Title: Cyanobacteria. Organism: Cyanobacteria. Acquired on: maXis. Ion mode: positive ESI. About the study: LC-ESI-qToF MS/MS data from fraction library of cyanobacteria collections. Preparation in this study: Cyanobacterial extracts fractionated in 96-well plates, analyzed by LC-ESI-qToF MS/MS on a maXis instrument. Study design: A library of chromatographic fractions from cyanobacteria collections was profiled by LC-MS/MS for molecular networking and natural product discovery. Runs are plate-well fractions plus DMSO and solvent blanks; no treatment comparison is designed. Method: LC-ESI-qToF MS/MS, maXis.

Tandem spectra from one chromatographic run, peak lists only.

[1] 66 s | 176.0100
strong (>30%): 97.9945 101.0029 106.9996 116.0033 137.0013 146.0060
medium (5-30%): 91.9817 97.8978 98.9918 100.0760 102.9675 116.0415 116.0780 117.0019 121.0055 125.0106 128.0093 135.0436 137.9969 138.9554 140.0126 140.0644 140.9656 142.9743 146.1350 147.0044 147.9987 156.9592 158.0474 158.0725 158.1187 158.9520 158.9696 168.9846

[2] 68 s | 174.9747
strong (>30%): 106.9991 116.0034 137.0001 146.0070 156.9615
medium (5-30%): 97.9920 98.9918 100.0760 101.0620 109.0949 116.9999 118.0030 122.9508 125.0113 129.0088 129.9884 134.9752 137.9969 138.9619 139.0041 140.9619 147.0028 156.9384 157.1105 157.9574 158.0049 158.1225 158.9696 162.9643 166.9546 173.0161 173.0763

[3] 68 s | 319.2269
strong (>30%): 162.9731 240.9861
medium (5-30%): 154.0323 163.9796 164.9751 166.9055 179.0045 180.9813 182.9777 200.0001 203.9978 231.9267 239.9794 241.9948 242.9818 245.1433 252.9482 259.0013 259.0848 294.9208 313.1241 317.1803
weak (<5%): 116.9718

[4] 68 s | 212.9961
strong (>30%): 116.0044 137.0002 146.0051 176.0067
medium (5-30%): 97.9915 98.9919 101.0061 107.0007 107.9960 118.9476 125.0075 129.0066 133.0367 134.9804 135.0509 135.1015 137.0960 138.0040 140.0339 142.0146 148.9471 152.9893 154.9874 160.0833 168.9873 169.1478 176.9283 178.9407 188.9764 195.9146 196.9774 197.1563

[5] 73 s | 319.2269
strong (>30%): 162.9719 180.9818 240.9866 242.9821
medium (5-30%): 134.9765 150.9427 160.9481 161.1299 161.9394 162.8423 163.0328 163.1701 164.9657 166.9674 174.1173 177.0049 183.1314 184.9756 196.1206 198.9880 204.0001 213.0816 229.9334 241.9941 243.9884 244.2559 250.9011 253.0020 258.9982 265.9111 298.9505 299.1846 301.0050 303.0631 317.2034 319.2261

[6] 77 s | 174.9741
strong (>30%): 97.9928 106.9994 116.0048 117.0012 125.0088 137.0003 146.0066 156.9640
medium (5-30%): 101.0038 103.0746 107.9945 108.9929 109.0615 111.0555 114.9505 116.9779 117.9401 124.9716 130.1232 134.9462 134.9740 135.0249 137.0677 137.9999 138.9509 138.9945 140.9566 147.0026 149.1095 150.0049 153.0062 156.9950 157.9596 158.0022 158.9593 174.9736

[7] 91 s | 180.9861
strong (>30%): 101.0022 141.9576
medium (5-30%): 95.9754 97.9670 102.0045 103.0121 107.9917 113.9583 119.9306 120.9353 122.9860 132.9400 139.9631 140.0096 140.9977 142.0333 150.9526 156.0296 157.9773 162.9720 170.9591 175.9816 180.9864

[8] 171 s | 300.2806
strong (>30%): 119.0908 125.0964 126.0309 140.1444 140.1681 162.9664 183.0803 183.1369 195.0268 202.0374 209.1488 212.0979 215.1378 219.0970 220.1043 221.0870 221.1177 223.0912 225.1509 228.0995 230.0784 231.1150 235.1659 239.2348 243.0785 244.1281 247.1292 257.2425 259.1296 260.0628 260.1024 263.1500 269.0915 272.0938 293.1291 298.3487

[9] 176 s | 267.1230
strong (>30%): 267.1194
medium (5-30%): 128.8618 143.0828 145.0066 149.0731 151.0015 163.1106 165.0235 167.0753 173.0944 177.0552 179.0762 190.0611 191.0777 193.0831 194.0939 204.0253 216.0669 218.1021 219.0967 224.0680 225.0380 229.8639 231.1223 231.1469 234.0987 236.0945 243.0441 243.1031 247.1338 248.1010 250.1218 251.1298 251.1933 252.1225 257.0699

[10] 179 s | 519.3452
strong (>30%): 308.1472 519.3389
medium (5-30%): 150.0907 152.0575 158.9921 161.1021 181.0981 204.0509 211.0903 213.1048 232.1326 257.1373 261.1068 263.0981 272.0476 280.9466 286.1479 291.1286 293.2004 300.1147 305.1350 309.1467 327.1970 345.1976 364.9300 386.1019 391.6516 392.1559 442.4887 447.8007 473.2024 479.1611 483.1995 493.7124 498.4955 517.3159

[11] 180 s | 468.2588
strong (>30%): 166.0320 184.0425 211.0892 239.1555 265.1354 293.1329 295.1450 337.2539 412.2803 413.2787 430.2925 451.2232 465.2398
medium (5-30%): 137.0236 185.1353 194.0356 197.1280 198.1353 201.1584 209.1314 267.1451 269.1349 294.1365 295.2454 331.1895 345.1754 349.1944 376.1705 391.2076 419.1501 440.2578 449.3116 450.2429 452.2542 453.2283 466.3151

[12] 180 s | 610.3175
strong (>30%): 610.3087
medium (5-30%): 153.1171 179.0656 179.1082 192.1136 214.0792 214.9304 220.0927 221.0957 227.0331 230.0993 241.1025 270.1044 279.1147 303.0918 327.1440 338.1440 367.1521 375.2099 382.2048 394.2910 414.8582 420.1930 421.2015 425.6623 440.9995 455.1375 463.2456 464.2494 474.3199 475.0354 484.1712 486.6926 546.7584 567.2699 586.9643
